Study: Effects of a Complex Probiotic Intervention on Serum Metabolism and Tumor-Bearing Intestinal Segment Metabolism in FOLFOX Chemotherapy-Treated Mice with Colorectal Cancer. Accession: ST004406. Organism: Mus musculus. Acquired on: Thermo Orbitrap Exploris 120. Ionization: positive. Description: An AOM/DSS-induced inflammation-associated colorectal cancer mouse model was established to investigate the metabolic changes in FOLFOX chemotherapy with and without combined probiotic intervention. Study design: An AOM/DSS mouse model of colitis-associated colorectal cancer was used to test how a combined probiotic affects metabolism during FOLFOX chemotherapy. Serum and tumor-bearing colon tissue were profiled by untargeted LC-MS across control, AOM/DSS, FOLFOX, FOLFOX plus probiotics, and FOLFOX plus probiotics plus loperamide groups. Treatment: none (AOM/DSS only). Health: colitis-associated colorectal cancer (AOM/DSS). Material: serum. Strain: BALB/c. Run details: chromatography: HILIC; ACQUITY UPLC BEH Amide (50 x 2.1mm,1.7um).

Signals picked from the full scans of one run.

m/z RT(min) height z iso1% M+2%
290.129 1.50 1.7e5 - - -
803.606 1.51 2.9e6 1 52 -
833.652 1.51 1.1e6 1 55 -
90.186 1.51 7.0e5 - - -
89.514 1.51 3.6e5 - - -
203.015 1.51 2.9e5 - - -
839.699 1.51 2.9e5 1 47 -
446.326 1.51 2.3e5 - - -
89.625 1.51 1.8e5 - - -
244.144 1.51 1.5e5 - - -
89.290 1.51 1.3e5 - - -
170.970 1.51 9.7e4 - - -
90.410 1.52 2.1e6 - - -
116.045 1.52 1.4e6 - - -
831.637 1.52 5.9e5 1 56 -
89.849 1.52 3.0e5 - - -
176.078 1.52 2.6e5 - - -
181.033 1.52 1.9e5 - - -
277.216 1.52 1.5e5 - - -
88.051 1.52 1.0e5 - - -
414.358 1.53 2.2e5 - - -
801.589 1.53 2.1e5 1 55 -
423.330 1.53 1.5e5 - - -
830.681 1.53 9.2e4 - - -
166.072 1.54 1.8e6 1 9 -
791.605 1.54 2.7e5 1 54 -
1112.093 1.54 1.1e5 - - -
116.107 1.55 4.2e5 - - -
829.620 1.55 2.6e5 1 66 -
841.715 1.55 2.0e5 - - -
364.220 1.55 1.3e5 - - -
295.226 1.55 1.0e5 - - -
672.526 1.55 8.5e4 - - -
89.738 1.56 6.5e5 - - -
89.849 1.56 3.0e5 - - -
412.342 1.56 1.7e5 - - -
819.637 1.56 1.4e5 1 55 -
827.701 1.57 8.2e5 1 56 17
90.297 1.57 7.3e5 - - -
793.621 1.57 5.7e5 - - -
422.326 1.57 5.2e5 - - -
271.092 1.57 4.7e5 - - -
821.652 1.57 2.0e5 - - -
500.054 1.57 9.5e4 - - -
179.036 1.57 6.6e4 - - -
835.666 1.58 1.6e6 1 50 20
814.607 1.58 1.8e5 - - -
852.643 1.58 1.7e5 - - -
88.021 1.58 1.1e5 - - -
842.718 1.58 9.6e4 - - -
90.521 1.60 1.9e6 - - -
90.186 1.60 1.6e6 - - -
133.072 1.60 8.0e5 - - -
90.633 1.60 4.6e5 - - -
825.684 1.60 3.4e5 1 52 -
849.624 1.60 1.4e5 1 80 -
189.066 1.60 1.1e5 - - -
823.663 1.60 9.3e4 - - -
88.853 1.61 4.1e5 - - -
794.626 1.61 3.3e5 1 53 -
88.964 1.61 2.1e5 - - -
155.054 1.61 1.7e5 - - -
384.310 1.61 1.2e5 - - -
822.653 1.61 9.8e4 - - -
908.743 1.61 9.3e4 - - -
313.545 1.62 1.2e5 - - -
394.295 1.63 9.2e5 1 30 -
813.605 1.63 3.8e5 - - -
386.326 1.63 2.3e5 - - -
89.962 1.63 1.7e5 - - -
464.386 1.63 1.7e5 - - -
279.232 1.63 8.1e4 - - -
396.311 1.64 1.2e6 1 25 -
820.072 1.64 1.4e5 - - -
1069.750 1.64 1.3e5 - - -
364.551 1.64 1.3e5 - - -
790.677 1.64 1.1e5 - - -
979.414 1.64 9.4e4 - - -
925.079 1.64 9.1e4 - - -
78.175 1.65 7.3e5 - - -
130.065 1.65 6.5e5 - - -
104.107 1.65 4.9e5 - - -
180.088 1.65 1.1e5 - - -
87.631 1.65 8.2e4 - - -
88.112 1.66 1.2e5 - - -
81.290 1.67 9.8e5 - - -
168.032 1.68 5.6e5 - - -
126.022 1.68 4.3e5 - - -
139.050 1.68 4.0e5 - - -
166.086 1.68 4.0e5 - - -
112.050 1.70 2.1e6 - - -
79.230 1.70 1.9e6 - - -
555.055 1.70 1.6e6 - - -
77.951 1.70 1.6e6 - - -
662.060 1.70 1.1e6 - - -
731.999 1.70 1.1e6 - - -
981.078 1.70 9.8e5 - - -
76.039 1.70 9.2e5 - - -
480.277 1.70 5.4e5 - - -
604.063 1.70 4.4e5 - - -
